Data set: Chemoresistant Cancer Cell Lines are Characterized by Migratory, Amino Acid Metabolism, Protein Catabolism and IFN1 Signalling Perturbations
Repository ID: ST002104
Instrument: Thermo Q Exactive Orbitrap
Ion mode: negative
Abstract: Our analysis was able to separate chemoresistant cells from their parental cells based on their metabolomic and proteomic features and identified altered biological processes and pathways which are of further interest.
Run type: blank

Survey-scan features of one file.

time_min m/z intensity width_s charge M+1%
30.67 296.8186 1.2e5 7 - -
30.67 470.6689 1.2e5 6 - -
30.69 98.9302 1.3e5 43 - -
30.70 391.6888 1.3e5 10 - -
30.70 281.2486 9.5e4 6 - -
30.72 205.8576 2.4e5 6 - -
30.72 203.8594 1.9e5 6 - -
30.72 454.6642 1.9e5 26 - -
30.72 233.8265 1.2e5 10 - -
30.73 121.0292 1.5e5 57 - -
30.75 292.8008 2.5e5 13 - -
30.75 280.7809 1.3e5 9 - -
30.75 360.7117 1.3e5 10 - -
30.76 294.7298 4.1e5 127 - -
30.78 407.6565 1.9e5 13 - -
30.79 187.8802 2.1e5 7 - -
30.79 200.1736 1.2e5 14 - -
30.79 115.0762 9.7e4 5 - -
30.81 121.9495 1.7e5 18 - -
30.81 185.8999 1.1e5 5 - -
30.82 139.9174 1.3e5 8 - -
30.84 114.9318 1.7e5 22 - -
30.84 209.8374 1.5e5 5 - -
30.84 184.8602 1.2e5 5 - -
30.87 205.8578 2.8e5 12 - -
30.87 323.6935 1.8e5 60 - -
30.87 188.8287 1.4e5 10 - -
30.87 453.3346 1.3e5 22 - -
30.89 463.6290 1.8e5 36 - -
30.89 292.0107 1.8e5 28 - -
30.89 494.5920 1.5e5 17 - -
30.89 269.2478 1.0e5 20 - -
30.90 203.8187 2.9e5 22 - -
30.90 490.5956 2.1e5 5 - -
30.90 473.6323 1.9e5 46 - -
30.90 475.6307 1.8e5 14 - -
30.90 229.7904 1.5e5 5 - -
30.90 132.9292 1.4e5 22 - -
30.92 205.7930 2.9e5 8 - -
30.92 203.7969 2.5e5 6 - -
30.93 190.8679 1.3e5 15 - -
30.95 187.8388 2.2e5 46 - -
30.95 220.1462 1.5e5 22 - -
30.96 292.8010 2.8e5 11 - -
30.96 353.1995 1.3e5 10 - -
30.96 176.8599 1.1e5 5 - -
30.98 231.8294 1.6e5 6 - -
30.99 302.7962 1.6e5 41 - -
30.99 213.8629 1.5e5 16 - -
30.99 278.7842 1.1e5 22 - -
31.01 288.1563 2.2e5 66 - -
31.01 307.7608 1.7e5 11 - -
31.02 205.8670 4.4e5 13 - -
31.04 205.8057 2.6e5 15 - -
31.04 203.8083 2.2e5 15 - -
31.04 477.6277 1.8e5 7 - -
31.04 454.6631 1.2e5 8 - -
31.05 203.8141 4.5e5 40 - -
31.05 549.2709 2.0e5 116 - -
31.05 326.7685 1.8e5 27 - -
31.05 232.8250 1.6e5 5 - -
31.05 262.8485 1.6e5 19 - -
31.05 189.8369 1.4e5 6 - -
31.07 385.7216 2.0e5 35 - -
31.07 218.7928 1.8e5 22 - -
31.07 168.0498 1.6e5 24 - -
31.07 480.6221 1.5e5 12 - -
31.07 391.6893 1.3e5 12 - -
31.07 477.6623 1.1e5 8 - -
31.08 402.7034 1.5e5 12 - -
31.08 468.6221 1.2e5 11 - -
31.10 304.7943 1.8e5 35 - -
31.10 115.0761 1.3e5 25 - -
31.11 294.7095 2.5e5 17 - -
31.11 245.9857 1.2e5 7 - -
31.16 260.8499 1.5e5 39 - -
31.16 322.7565 1.3e5 8 - -
31.17 123.9062 1.9e5 19 - -
31.17 453.3345 1.6e5 11 - -
31.19 107.9375 1.3e5 7 - -
31.20 132.9292 1.1e5 18 - -
31.22 168.0498 2.2e5 14 - -
31.22 294.1791 2.0e5 11 - -
31.23 203.8026 2.7e5 25 - -
31.23 187.8486 2.4e5 44 - -
31.23 307.7608 1.7e5 12 - -
31.23 98.9372 1.5e5 20 - -
31.23 372.6986 1.3e5 9 - -
31.25 188.8288 1.4e5 26 - -
31.27 221.8113 1.7e5 49 - -
31.28 203.8187 3.4e5 6 - -
31.28 205.8000 3.3e5 25 - -
31.28 294.8281 1.9e5 12 - -
31.28 116.0715 1.6e5 25 - -
31.30 298.1894 1.6e5 23 - -
31.30 278.7843 1.1e5 7 - -
31.31 205.8059 2.7e5 7 - -
31.31 98.9666 1.7e5 36 - -
31.31 466.6244 1.3e5 8 - -
31.33 305.7897 1.8e5 38 - -
